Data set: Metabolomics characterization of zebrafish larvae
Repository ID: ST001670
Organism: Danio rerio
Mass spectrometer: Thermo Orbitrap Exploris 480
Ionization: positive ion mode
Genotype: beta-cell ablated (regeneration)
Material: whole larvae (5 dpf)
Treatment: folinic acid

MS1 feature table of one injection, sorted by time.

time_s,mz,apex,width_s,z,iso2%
269,195.071,1.6e5,18,-,-
269,846.565,1.5e5,15,-,-
269,74.025,1.1e5,7,-,-
269,419.316,9.8e4,18,-,-
269,94.953,9.7e4,5,-,-
270,762.544,7.1e5,24,-,-
270,190.180,6.0e5,23,1,-
270,531.170,5.2e5,14,1,-
270,280.094,2.9e5,26,-,-
270,750.543,2.4e5,27,-,-
270,180.088,2.3e5,20,-,-
270,332.331,2.1e5,9,-,-
270,278.104,1.8e5,27,-,-
270,262.130,1.5e5,40,-,-
270,277.104,1.4e5,22,-,-
270,193.059,1.2e5,16,-,-
270,93.059,1.2e5,9,-,-
270,207.075,8.9e4,16,-,-
270,738.451,8.7e4,14,-,-
270,705.213,8.4e4,7,-,-
272,82.053,4.5e5,7,-,-
272,128.904,1.1e5,10,-,-
273,134.081,9.7e4,7,-,-
273,847.568,8.9e4,12,-,-
275,763.509,2.0e5,26,-,-
275,92.286,9.8e4,8,-,-
275,328.089,9.8e4,19,-,-
275,345.075,9.4e4,25,-,-
275,74.025,9.3e4,5,-,-
275,93.059,8.2e4,9,-,-
275,85.076,2.9e5,5,-,-
276,131.904,1.3e5,80,-,-
278,101.071,4.4e5,4,-,-
278,103.087,2.1e5,5,-,-
278,122.071,1.3e5,4,-,-
278,92.286,1.1e5,5,-,-
278,92.948,8.4e4,3,-,-
279,114.091,1.0e5,5,-,-
279,83.060,2.6e5,3,-,-
279,99.055,2.5e5,3,-,-
279,74.060,1.3e5,7,-,-
281,224.078,6.6e5,20,-,-
281,767.541,4.7e5,24,-,-
281,89.396,4.6e5,14,-,-
281,812.523,4.5e5,26,1,-
281,762.506,3.8e5,35,-,-
281,816.553,3.7e5,22,1,-
281,327.141,3.6e5,26,1,-
281,296.121,3.4e5,29,-,-
281,191.048,3.0e5,15,-,-
281,198.059,2.7e5,19,-,-
281,274.274,2.3e5,5,-,-
281,89.507,2.0e5,9,-,-
281,86.729,2.0e5,5,-,-
281,728.523,1.8e5,4,1,-
281,478.446,1.7e5,4,1,-
281,788.561,1.6e5,22,1,-
281,701.560,1.5e5,7,-,-
281,211.095,1.5e5,18,-,-
281,274.176,1.5e5,15,-,-
281,769.556,1.4e5,3,-,-
281,593.196,1.4e5,3,-,-
281,496.305,1.3e5,3,2,-
281,738.544,1.3e5,10,1,-
281,702.214,1.2e5,3,-,-
281,92.397,1.2e5,3,-,-
281,94.953,1.2e5,15,-,-
281,74.025,1.1e5,9,-,-
281,608.465,1.1e5,24,1,-
281,634.481,1.1e5,8,-,-
281,716.937,1.0e5,3,-,-
281,614.176,1.0e5,9,-,-
281,734.541,1.0e5,8,-,-
281,86.505,9.8e4,5,-,-
281,86.840,9.6e4,5,-,-
281,858.568,9.6e4,7,-,-
281,370.099,9.4e4,24,-,-
281,461.420,8.7e4,5,-,-
281,210.062,1.4e5,26,-,-
281,255.092,8.6e4,11,-,-
282,192.052,8.5e4,12,-,-
283,341.157,2.2e5,36,-,-
285,103.087,2.5e5,3,-,-
285,110.071,1.8e5,7,-,-
285,97.076,1.3e5,4,-,-
285,265.075,8.3e4,15,-,-
286,86.840,8.8e4,7,-,-
289,92.398,1.4e5,9,-,-
290,98.071,7.8e5,3,-,-
290,82.048,1.1e5,32,-,-
290,174.112,1.2e5,19,-,-
290,202.107,1.2e5,19,-,-
290,89.731,9.7e4,8,-,-
291,766.537,8.1e5,25,-,-
291,689.560,4.6e5,24,1,14
291,351.112,3.2e5,31,-,-
291,734.577,2.1e5,25,1,-
291,678.507,1.5e5,25,-,-
291,86.840,1.1e5,8,-,-
291,97.844,9.7e4,14,-,-
